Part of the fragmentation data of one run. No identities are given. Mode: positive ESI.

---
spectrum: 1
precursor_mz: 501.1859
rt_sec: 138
ms2:
- [125.0599, 750]
- [133.0941, 858]
- [156.0802, 822]
- [200.0459, 1000]
- [238.1182, 822]
- [281.1360, 786]
- [285.1202, 750]
- [289.0108, 750]
- [320.1486, 786]
- [422.1654, 858]
- [441.1361, 750]
- [456.2764, 750]
- [482.2387, 750]
- [499.2407, 858]

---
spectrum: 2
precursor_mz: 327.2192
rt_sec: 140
ms2:
- [103.0766, 106]
- [121.1009, 85]
- [123.1165, 106]
- [133.0871, 420]
- [177.1110, 215]
- [192.0239, 99]
- [254.1199, 102]
- [267.2682, 317]
- [268.2736, 123]
- [285.2785, 1000]
- [286.2813, 307]
- [303.2880, 249]
- [304.2889, 201]
- [325.1618, 157]

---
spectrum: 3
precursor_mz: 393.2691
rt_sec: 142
ms2:
- [115.0502, 686]
- [136.0746, 972]
- [144.0798, 657]
- [150.0248, 772]
- [185.1639, 1000]
- [201.1233, 772]
- [219.1132, 686]
- [237.0425, 657]
- [250.0729, 715]
- [331.0974, 715]
- [333.6891, 686]
- [342.0760, 801]
- [371.7114, 772]
- [390.2397, 686]

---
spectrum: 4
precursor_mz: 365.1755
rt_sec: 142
ms2:
- [135.1032, 87]
- [177.1013, 80]
- [183.0630, 83]
- [194.1316, 87]
- [209.0821, 80]
- [280.1068, 94]
- [292.1796, 105]
- [305.1389, 83]
- [306.0947, 80]
- [314.1154, 98]
- [332.1800, 87]
- [340.1556, 83]
- [363.1637, 1000]
- [363.2514, 123]

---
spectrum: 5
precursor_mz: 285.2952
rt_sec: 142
ms2:
- [103.0759, 417]
- [109.0997, 250]
- [117.0898, 563]
- [121.0418, 281]
- [126.0981, 281]
- [177.1278, 260]
- [177.1552, 427]
- [187.1763, 250]
- [215.1992, 344]
- [234.0948, 323]
- [244.1430, 344]
- [249.1530, 344]
- [265.1165, 292]
- [283.1494, 1000]

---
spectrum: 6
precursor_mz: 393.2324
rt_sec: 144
ms2:
- [138.0867, 165]
- [139.0814, 181]
- [149.0232, 1000]
- [167.0294, 355]
- [171.0682, 165]
- [195.1246, 173]
- [200.1218, 181]
- [217.1738, 173]
- [230.1058, 197]
- [265.1197, 181]
- [277.1168, 173]
- [320.1591, 181]
- [335.1652, 197]
- [372.3479, 205]

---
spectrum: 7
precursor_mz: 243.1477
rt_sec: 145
ms2:
- [93.0451, 67]
- [118.0443, 62]
- [121.1053, 59]
- [123.0787, 94]
- [129.0635, 62]
- [132.1013, 1000]
- [180.0718, 69]
- [197.1276, 714]
- [198.1301, 135]
- [200.1022, 62]
- [200.1303, 62]
- [225.1263, 89]
- [241.1065, 128]
- [241.1392, 158]

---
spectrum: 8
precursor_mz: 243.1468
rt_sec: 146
ms2:
- [103.0524, 71]
- [121.0681, 73]
- [125.0943, 82]
- [129.0642, 79]
- [132.1014, 476]
- [133.1026, 120]
- [167.0731, 95]
- [169.0874, 98]
- [183.1002, 79]
- [193.1192, 95]
- [197.1277, 1000]
- [198.1314, 84]
- [207.1392, 264]
- [241.1405, 71]

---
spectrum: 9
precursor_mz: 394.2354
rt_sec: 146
ms2:
- [93.0739, 482]
- [134.0493, 375]
- [149.0183, 947]
- [191.1012, 464]
- [211.1485, 464]
- [228.1348, 750]
- [246.9702, 393]
- [314.1508, 411]
- [340.1374, 393]
- [370.8573, 518]
- [373.8650, 411]
- [379.2082, 393]
- [392.1931, 875]
- [392.2228, 1000]

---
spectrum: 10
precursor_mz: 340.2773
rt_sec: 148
ms2:
- [87.0429, 112]
- [105.0319, 116]
- [163.0750, 1000]
- [181.0503, 116]
- [199.1808, 116]
- [209.1627, 151]
- [217.1095, 185]
- [271.1523, 112]
- [322.2474, 448]
- [323.2500, 384]
- [324.0414, 116]
- [338.1046, 315]
- [338.1543, 116]
- [338.2005, 160]

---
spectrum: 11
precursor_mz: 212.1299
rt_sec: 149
ms2:
- [100.0811, 743]
- [119.0599, 1000]
- [146.0386, 657]
- [149.0610, 629]
- [150.0614, 915]
- [154.1202, 571]
- [155.1056, 629]
- [166.0808, 715]
- [167.0634, 743]
- [171.0657, 686]
- [195.0691, 686]
- [195.0941, 886]
- [195.1358, 657]
- [210.0795, 629]

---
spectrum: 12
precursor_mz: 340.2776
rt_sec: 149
ms2:
- [105.0346, 330]
- [114.0940, 217]
- [163.0753, 661]
- [181.0493, 217]
- [191.0938, 100]
- [205.1281, 100]
- [227.1754, 369]
- [249.0680, 117]
- [261.1289, 100]
- [320.1007, 139]
- [322.2479, 1000]
- [323.2505, 196]
- [323.2831, 139]
- [338.1075, 265]

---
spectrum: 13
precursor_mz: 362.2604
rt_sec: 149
ms2:
- [105.0348, 182]
- [106.0631, 175]
- [162.0654, 154]
- [163.0746, 1000]
- [164.0781, 231]
- [200.1426, 182]
- [217.8894, 175]
- [219.1267, 161]
- [250.1171, 175]
- [259.7990, 203]
- [263.0811, 161]
- [271.0966, 168]
- [319.1853, 154]
- [360.1648, 196]

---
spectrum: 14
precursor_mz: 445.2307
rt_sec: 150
ms2:
- [107.0832, 96]
- [167.1026, 99]
- [199.1106, 114]
- [235.1311, 178]
- [247.1315, 326]
- [248.1395, 187]
- [264.1173, 76]
- [265.1427, 1000]
- [266.1492, 464]
- [283.1636, 76]
- [298.1022, 82]
- [426.1884, 85]
- [442.2116, 96]
- [443.1972, 102]

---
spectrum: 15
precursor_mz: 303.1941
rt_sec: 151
ms2:
- [108.0854, 442]
- [143.1179, 1000]
- [189.0053, 481]
- [193.1358, 519]
- [203.0434, 615]
- [249.1464, 462]
- [256.1946, 673]
- [261.0374, 462]
- [267.0495, 577]
- [268.1239, 577]
- [269.1440, 462]
- [284.1542, 731]
- [288.1388, 462]
- [301.1229, 538]

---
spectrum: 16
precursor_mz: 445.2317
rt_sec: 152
ms2:
- [111.0432, 36]
- [123.0839, 51]
- [133.0620, 41]
- [155.1105, 35]
- [159.0813, 34]
- [193.0867, 54]
- [211.1121, 48]
- [212.1174, 33]
- [217.1227, 40]
- [247.1336, 248]
- [248.1360, 88]
- [265.1436, 1000]
- [266.1451, 267]
- [429.2248, 52]

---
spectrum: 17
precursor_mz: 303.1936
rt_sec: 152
ms2:
- [109.1027, 473]
- [115.0502, 418]
- [117.1302, 527]
- [132.0976, 873]
- [143.1199, 745]
- [155.0858, 527]
- [155.1026, 436]
- [178.1215, 400]
- [215.1241, 1000]
- [240.1474, 527]
- [251.1652, 582]
- [257.1799, 436]
- [265.1643, 455]
- [266.1420, 418]

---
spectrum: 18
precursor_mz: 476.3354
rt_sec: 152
ms2:
- [107.0482, 108]
- [133.0871, 272]
- [177.1092, 116]
- [262.0921, 100]
- [303.1177, 104]
- [334.1361, 112]
- [371.2254, 104]
- [395.2271, 104]
- [415.2496, 104]
- [456.2407, 152]
- [459.2807, 1000]
- [460.2295, 112]
- [460.2813, 344]
- [474.7456, 104]

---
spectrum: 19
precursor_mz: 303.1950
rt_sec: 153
ms2:
- [105.0684, 469]
- [117.0722, 469]
- [131.0728, 531]
- [132.0980, 469]
- [134.0701, 449]
- [143.1138, 551]
- [162.0756, 490]
- [167.1127, 490]
- [171.0762, 469]
- [205.0912, 469]
- [215.1315, 1000]
- [250.1172, 449]
- [257.1734, 531]
- [267.1699, 449]

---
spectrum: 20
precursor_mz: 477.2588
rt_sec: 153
ms2:
- [133.0844, 191]
- [177.1135, 197]
- [221.1372, 103]
- [264.1627, 79]
- [265.1577, 79]
- [297.1502, 106]
- [371.2285, 91]
- [415.2538, 106]
- [458.2570, 91]
- [459.2755, 1000]
- [460.2816, 233]
- [462.2964, 76]
- [462.6683, 79]
- [475.3259, 467]

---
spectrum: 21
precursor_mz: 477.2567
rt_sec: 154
ms2:
- [107.0510, 162]
- [133.0849, 321]
- [177.1113, 453]
- [181.0523, 141]
- [221.1371, 180]
- [223.1030, 158]
- [265.1629, 128]
- [415.2512, 132]
- [416.2582, 188]
- [457.2601, 184]
- [459.2787, 1000]
- [460.2815, 239]
- [461.2910, 137]
- [475.3248, 774]

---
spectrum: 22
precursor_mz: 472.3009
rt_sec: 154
ms2:
- [114.0905, 117]
- [133.0856, 125]
- [134.0908, 117]
- [147.0543, 72]
- [176.1080, 69]
- [177.1060, 93]
- [231.1356, 96]
- [255.1225, 88]
- [261.1383, 112]
- [299.1021, 112]
- [455.2507, 1000]
- [456.2494, 213]
- [459.2790, 133]
- [469.3248, 90]

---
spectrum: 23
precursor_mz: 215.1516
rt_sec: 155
ms2:
- [108.0895, 101]
- [109.0994, 138]
- [111.0437, 264]
- [115.0993, 101]
- [128.1042, 127]
- [137.0967, 413]
- [154.1230, 1000]
- [155.0698, 323]
- [172.1333, 772]
- [173.0779, 283]
- [173.1374, 275]
- [195.1237, 98]
- [197.1273, 254]
- [213.1466, 145]

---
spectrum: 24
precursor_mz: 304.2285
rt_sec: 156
ms2:
- [113.0607, 234]
- [123.1177, 216]
- [143.1160, 477]
- [145.0863, 198]
- [189.0846, 198]
- [203.1341, 234]
- [213.1524, 207]
- [215.1276, 1000]
- [256.1860, 279]
- [285.1237, 216]
- [285.2782, 342]
- [286.2840, 243]
- [298.6758, 288]
- [302.1721, 207]

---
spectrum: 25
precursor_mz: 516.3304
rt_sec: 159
ms2:
- [133.0834, 136]
- [177.1128, 119]
- [181.0469, 94]
- [199.0574, 98]
- [199.0953, 122]
- [239.1471, 147]
- [261.1349, 185]
- [271.1192, 168]
- [305.1557, 178]
- [459.2945, 105]
- [499.2758, 1000]
- [500.2817, 315]
- [501.2843, 108]
- [503.3036, 455]

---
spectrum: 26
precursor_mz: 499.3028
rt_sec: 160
ms2:
- [99.0476, 667]
- [133.0851, 863]
- [137.0584, 961]
- [155.0694, 745]
- [177.1131, 745]
- [181.0475, 941]
- [195.1220, 726]
- [217.1112, 647]
- [261.1325, 687]
- [331.1786, 667]
- [411.2195, 687]
- [455.2471, 608]
- [484.2595, 706]
- [497.2387, 1000]

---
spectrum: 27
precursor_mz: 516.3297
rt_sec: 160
ms2:
- [133.0863, 105]
- [151.0959, 51]
- [173.1053, 41]
- [177.1118, 146]
- [239.1486, 43]
- [276.1151, 43]
- [305.1592, 61]
- [343.1060, 47]
- [455.2666, 54]
- [459.2861, 68]
- [499.2756, 1000]
- [500.2781, 297]
- [501.2892, 51]
- [503.3056, 215]

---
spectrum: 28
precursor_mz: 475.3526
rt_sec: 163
ms2:
- [133.0866, 189]
- [134.0861, 62]
- [177.1115, 260]
- [221.1383, 51]
- [265.1642, 68]
- [309.1894, 72]
- [327.1925, 59]
- [371.2268, 71]
- [372.2281, 62]
- [415.2525, 104]
- [459.2803, 1000]
- [460.2829, 199]
- [461.2862, 89]
- [473.1917, 49]

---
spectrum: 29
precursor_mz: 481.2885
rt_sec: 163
ms2:
- [152.0382, 380]
- [161.0470, 352]
- [181.0495, 479]
- [238.1459, 338]
- [265.1438, 423]
- [305.1599, 366]
- [398.1383, 366]
- [416.6931, 451]
- [431.1548, 352]
- [461.2865, 578]
- [464.9117, 380]
- [478.3130, 352]
- [479.2128, 394]
- [479.2467, 1000]

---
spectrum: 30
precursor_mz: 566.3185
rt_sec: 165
ms2:
- [114.0883, 224]
- [166.0506, 224]
- [177.1126, 393]
- [221.0882, 234]
- [221.1390, 308]
- [283.1497, 318]
- [296.1180, 224]
- [307.1427, 224]
- [323.1437, 355]
- [353.2122, 533]
- [547.3313, 1000]
- [548.3356, 327]
- [549.3430, 299]
- [564.3611, 925]

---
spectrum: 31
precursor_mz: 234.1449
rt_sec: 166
ms2:
- [101.0580, 92]
- [105.0317, 88]
- [152.1093, 104]
- [155.0691, 149]
- [173.0788, 341]
- [174.0829, 92]
- [179.1058, 100]
- [188.0771, 84]
- [191.1131, 92]
- [203.0689, 88]
- [212.1666, 104]
- [214.1463, 92]
- [217.1070, 1000]
- [218.1096, 149]

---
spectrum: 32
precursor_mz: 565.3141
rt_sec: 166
ms2:
- [119.0834, 200]
- [133.0867, 272]
- [177.1127, 304]
- [179.0887, 232]
- [181.0495, 200]
- [221.1357, 208]
- [271.0885, 192]
- [288.1564, 192]
- [337.1013, 248]
- [341.0694, 224]
- [459.2831, 200]
- [547.3316, 1000]
- [548.3383, 840]
- [549.3392, 216]

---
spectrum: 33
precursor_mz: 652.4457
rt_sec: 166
ms2:
- [102.0538, 209]
- [133.0842, 300]
- [159.0875, 218]
- [177.1081, 227]
- [189.0491, 245]
- [313.0946, 218]
- [337.1077, 600]
- [365.1288, 264]
- [632.3453, 291]
- [635.3841, 1000]
- [647.6172, 218]
- [649.3931, 445]
- [650.3572, 327]
- [650.4050, 227]

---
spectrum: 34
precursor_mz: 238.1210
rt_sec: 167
ms2:
- [103.0540, 182]
- [104.0550, 60]
- [118.0620, 84]
- [120.0810, 1000]
- [121.0843, 182]
- [143.0484, 67]
- [152.1019, 62]
- [164.0455, 65]
- [166.0885, 156]
- [167.0903, 96]
- [192.1008, 710]
- [193.1036, 72]
- [211.0849, 72]
- [236.1008, 62]

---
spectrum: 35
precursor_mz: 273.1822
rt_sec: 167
ms2:
- [99.0416, 210]
- [117.0915, 450]
- [143.0127, 250]
- [144.0560, 230]
- [152.0455, 220]
- [158.9627, 330]
- [174.0692, 250]
- [191.0773, 260]
- [225.2223, 260]
- [230.1632, 220]
- [237.1118, 240]
- [257.1428, 240]
- [271.0854, 410]
- [271.1307, 1000]

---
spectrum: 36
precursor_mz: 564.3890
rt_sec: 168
ms2:
- [110.1080, 193]
- [221.1392, 489]
- [267.1599, 289]
- [309.1867, 222]
- [351.2060, 170]
- [360.0257, 207]
- [397.2343, 245]
- [459.2729, 237]
- [503.2916, 170]
- [529.9941, 193]
- [546.3281, 245]
- [547.3302, 1000]
- [548.3338, 296]
- [549.3392, 363]

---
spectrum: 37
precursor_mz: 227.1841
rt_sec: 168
ms2:
- [114.0903, 460]
- [123.0792, 468]
- [127.1100, 278]
- [141.0556, 222]
- [153.0572, 254]
- [164.1449, 214]
- [181.9508, 254]
- [206.0726, 214]
- [207.1136, 198]
- [208.1460, 198]
- [209.1532, 1000]
- [210.1551, 254]
- [213.1763, 294]
- [225.1098, 413]

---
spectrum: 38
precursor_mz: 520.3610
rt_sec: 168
ms2:
- [103.0383, 74]
- [131.0706, 47]
- [133.0843, 154]
- [177.1112, 206]
- [178.1161, 70]
- [221.1381, 188]
- [281.1355, 42]
- [283.1790, 62]
- [397.2449, 78]
- [415.2557, 66]
- [498.4854, 47]
- [503.3048, 1000]
- [504.3080, 241]
- [505.3116, 61]

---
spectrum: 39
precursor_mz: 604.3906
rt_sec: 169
ms2:
- [125.0622, 77]
- [155.0698, 110]
- [177.1130, 137]
- [219.1678, 77]
- [248.1275, 69]
- [305.1664, 96]
- [337.1081, 85]
- [488.1858, 71]
- [492.3535, 71]
- [547.3293, 69]
- [587.3264, 1000]
- [587.9936, 71]
- [588.3279, 505]
- [591.3568, 124]

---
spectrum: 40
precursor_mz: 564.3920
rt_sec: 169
ms2:
- [133.0840, 223]
- [177.1119, 172]
- [201.1159, 105]
- [221.1388, 130]
- [263.1052, 143]
- [267.1262, 139]
- [277.1548, 118]
- [397.2466, 168]
- [434.2481, 113]
- [503.3104, 147]
- [542.9149, 113]
- [547.3335, 1000]
- [548.3354, 504]
- [549.3370, 294]

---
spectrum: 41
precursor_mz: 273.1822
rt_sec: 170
ms2:
- [102.0458, 339]
- [110.1017, 355]
- [111.0781, 355]
- [120.9106, 355]
- [134.0562, 339]
- [134.0887, 420]
- [151.0763, 355]
- [165.0938, 403]
- [172.1674, 339]
- [182.1212, 355]
- [202.0700, 403]
- [207.1119, 403]
- [226.1661, 403]
- [271.1511, 1000]

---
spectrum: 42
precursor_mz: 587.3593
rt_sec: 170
ms2:
- [133.0842, 1000]
- [155.0702, 873]
- [177.1154, 618]
- [221.1382, 745]
- [222.1388, 491]
- [243.1266, 764]
- [261.1294, 800]
- [305.1588, 545]
- [313.1649, 527]
- [323.1544, 509]
- [349.1831, 709]
- [437.2299, 636]
- [543.3068, 782]
- [585.2988, 764]

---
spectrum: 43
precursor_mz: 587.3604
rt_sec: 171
ms2:
- [133.0855, 882]
- [155.0701, 416]
- [177.1125, 1000]
- [199.0945, 516]
- [261.1357, 410]
- [283.1725, 304]
- [287.1474, 323]
- [305.1594, 360]
- [331.1797, 317]
- [349.1861, 348]
- [393.2116, 391]
- [499.2769, 348]
- [584.3984, 354]
- [585.2881, 516]

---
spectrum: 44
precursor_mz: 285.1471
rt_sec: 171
ms2:
- [114.0353, 510]
- [114.0901, 1000]
- [117.0958, 551]
- [124.0548, 612]
- [139.0721, 714]
- [149.0986, 551]
- [183.1072, 674]
- [205.1225, 531]
- [220.1993, 551]
- [229.2162, 735]
- [252.1809, 551]
- [274.7227, 551]
- [279.9439, 592]
- [283.1532, 714]

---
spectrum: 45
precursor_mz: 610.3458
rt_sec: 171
ms2:
- [95.0483, 92]
- [100.1109, 96]
- [177.1147, 153]
- [265.1636, 130]
- [267.1599, 153]
- [268.1613, 115]
- [283.1748, 142]
- [313.1404, 107]
- [366.1402, 100]
- [402.2230, 115]
- [492.2843, 119]
- [591.3538, 510]
- [592.3656, 111]
- [608.3812, 1000]

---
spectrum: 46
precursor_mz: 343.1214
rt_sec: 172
ms2:
- [105.0327, 188]
- [123.0449, 65]
- [140.0470, 70]
- [155.0678, 63]
- [163.0750, 283]
- [164.0813, 58]
- [181.0489, 1000]
- [182.0508, 131]
- [199.0607, 230]
- [251.1697, 57]
- [283.0827, 60]
- [325.0917, 160]
- [325.2269, 88]
- [341.1825, 62]

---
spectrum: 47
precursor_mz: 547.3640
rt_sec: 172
ms2:
- [131.0678, 190]
- [133.0847, 1000]
- [175.0975, 196]
- [177.1128, 966]
- [178.1167, 168]
- [219.1224, 173]
- [221.1390, 453]
- [265.1609, 425]
- [283.1773, 201]
- [309.1969, 290]
- [327.1968, 184]
- [353.2171, 201]
- [397.2421, 324]
- [503.3054, 318]

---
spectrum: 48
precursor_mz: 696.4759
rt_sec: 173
ms2:
- [120.0813, 264]
- [133.0867, 264]
- [185.1115, 287]
- [227.0880, 264]
- [229.1629, 264]
- [375.8589, 345]
- [460.2678, 276]
- [635.3779, 333]
- [676.3831, 483]
- [679.4051, 1000]
- [680.4110, 620]
- [681.4242, 322]
- [692.3909, 425]
- [693.3998, 644]

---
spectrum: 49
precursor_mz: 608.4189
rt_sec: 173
ms2:
- [133.0858, 310]
- [177.1124, 288]
- [185.1169, 130]
- [265.1684, 185]
- [267.1583, 190]
- [327.2056, 185]
- [345.1682, 152]
- [351.1817, 147]
- [373.1888, 136]
- [591.3578, 1000]
- [592.3621, 380]
- [593.3597, 185]
- [594.3911, 136]
- [606.2257, 163]

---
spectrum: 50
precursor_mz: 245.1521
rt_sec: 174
ms2:
- [107.0811, 272]
- [117.0712, 232]
- [125.0955, 784]
- [126.0999, 272]
- [143.1090, 400]
- [163.1099, 312]
- [171.1013, 608]
- [185.1135, 296]
- [189.1122, 960]
- [193.0766, 336]
- [209.1483, 280]
- [219.0921, 352]
- [227.1267, 1000]
- [234.1223, 224]

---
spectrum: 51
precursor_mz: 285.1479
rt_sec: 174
ms2:
- [103.0756, 558]
- [114.0894, 1000]
- [117.0936, 558]
- [139.1119, 977]
- [157.0479, 651]
- [167.1037, 558]
- [167.9750, 582]
- [173.1564, 558]
- [196.1424, 558]
- [210.1184, 582]
- [210.1574, 721]
- [265.1133, 605]
- [283.1209, 582]
- [283.1458, 814]

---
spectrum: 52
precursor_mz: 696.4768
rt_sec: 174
ms2:
- [111.0509, 298]
- [132.1021, 286]
- [133.0911, 357]
- [261.1391, 298]
- [411.9421, 298]
- [675.3726, 333]
- [676.3802, 655]
- [679.4099, 1000]
- [680.4116, 345]
- [692.4028, 369]
- [693.4067, 476]
- [694.3176, 310]
- [694.3987, 345]
- [694.8488, 298]

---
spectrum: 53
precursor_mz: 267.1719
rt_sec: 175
ms2:
- [115.0526, 536]
- [125.0643, 447]
- [128.0659, 482]
- [158.0785, 429]
- [173.0574, 1000]
- [183.0990, 447]
- [217.0837, 554]
- [231.1367, 482]
- [249.0741, 464]
- [249.1087, 857]
- [249.1487, 714]
- [251.1871, 482]
- [265.1447, 429]
- [265.2147, 429]

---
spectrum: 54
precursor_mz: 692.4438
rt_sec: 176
ms2:
- [133.0819, 300]
- [134.0883, 278]
- [181.1083, 278]
- [221.1395, 344]
- [265.0971, 278]
- [288.1596, 278]
- [542.2803, 344]
- [587.3344, 344]
- [606.3236, 289]
- [620.4997, 311]
- [646.8987, 278]
- [675.3797, 888]
- [676.3832, 1000]
- [679.4009, 455]

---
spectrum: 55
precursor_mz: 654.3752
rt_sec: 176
ms2:
- [133.0838, 341]
- [177.1086, 167]
- [181.0501, 435]
- [229.1207, 167]
- [233.1255, 188]
- [276.9878, 203]
- [371.2286, 203]
- [591.3606, 174]
- [597.8014, 174]
- [635.3853, 645]
- [636.3880, 333]
- [652.3145, 174]
- [652.4113, 1000]
- [652.8287, 181]

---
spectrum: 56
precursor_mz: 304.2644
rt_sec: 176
ms2:
- [124.0813, 824]
- [133.0894, 824]
- [142.0917, 676]
- [144.0774, 735]
- [167.0676, 765]
- [168.1090, 676]
- [203.0811, 706]
- [222.1251, 1000]
- [223.1118, 912]
- [225.1178, 735]
- [232.0450, 794]
- [260.1515, 676]
- [270.2004, 676]
- [295.2018, 706]

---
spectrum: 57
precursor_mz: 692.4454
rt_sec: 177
ms2:
- [129.0488, 163]
- [225.0164, 163]
- [231.1142, 163]
- [261.1304, 204]
- [283.1764, 163]
- [315.1029, 177]
- [357.1493, 245]
- [457.8482, 197]
- [523.6465, 218]
- [547.5526, 170]
- [575.5879, 191]
- [675.3848, 1000]
- [676.3781, 551]
- [679.4093, 429]

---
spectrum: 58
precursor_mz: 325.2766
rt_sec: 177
ms2:
- [107.0711, 328]
- [108.0751, 127]
- [115.9541, 104]
- [145.1055, 104]
- [146.0963, 112]
- [153.1606, 112]
- [163.1342, 1000]
- [164.1368, 174]
- [186.8659, 104]
- [267.2675, 185]
- [285.2802, 818]
- [286.2806, 208]
- [303.2949, 336]
- [309.0971, 108]

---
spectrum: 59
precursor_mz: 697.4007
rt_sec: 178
ms2:
- [110.1289, 568]
- [129.1076, 591]
- [143.1222, 614]
- [177.1173, 932]
- [182.1552, 818]
- [521.9603, 591]
- [600.2104, 818]
- [651.2979, 591]
- [677.3859, 705]
- [679.4136, 1000]
- [680.4162, 727]
- [685.2865, 614]
- [694.4084, 864]
- [695.4030, 795]

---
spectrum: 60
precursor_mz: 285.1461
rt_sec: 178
ms2:
- [99.0436, 407]
- [101.0581, 542]
- [114.0907, 1000]
- [149.1326, 424]
- [169.1082, 424]
- [196.1453, 441]
- [237.1580, 424]
- [243.0244, 661]
- [248.2492, 424]
- [257.2641, 458]
- [261.0390, 594]
- [262.0429, 542]
- [262.1276, 492]
- [283.1083, 644]

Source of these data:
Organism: Homo sapiens
Acquired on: maXis
Study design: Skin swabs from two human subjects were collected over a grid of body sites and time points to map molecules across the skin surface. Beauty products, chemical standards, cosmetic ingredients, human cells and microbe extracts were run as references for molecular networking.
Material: skin swab
Project: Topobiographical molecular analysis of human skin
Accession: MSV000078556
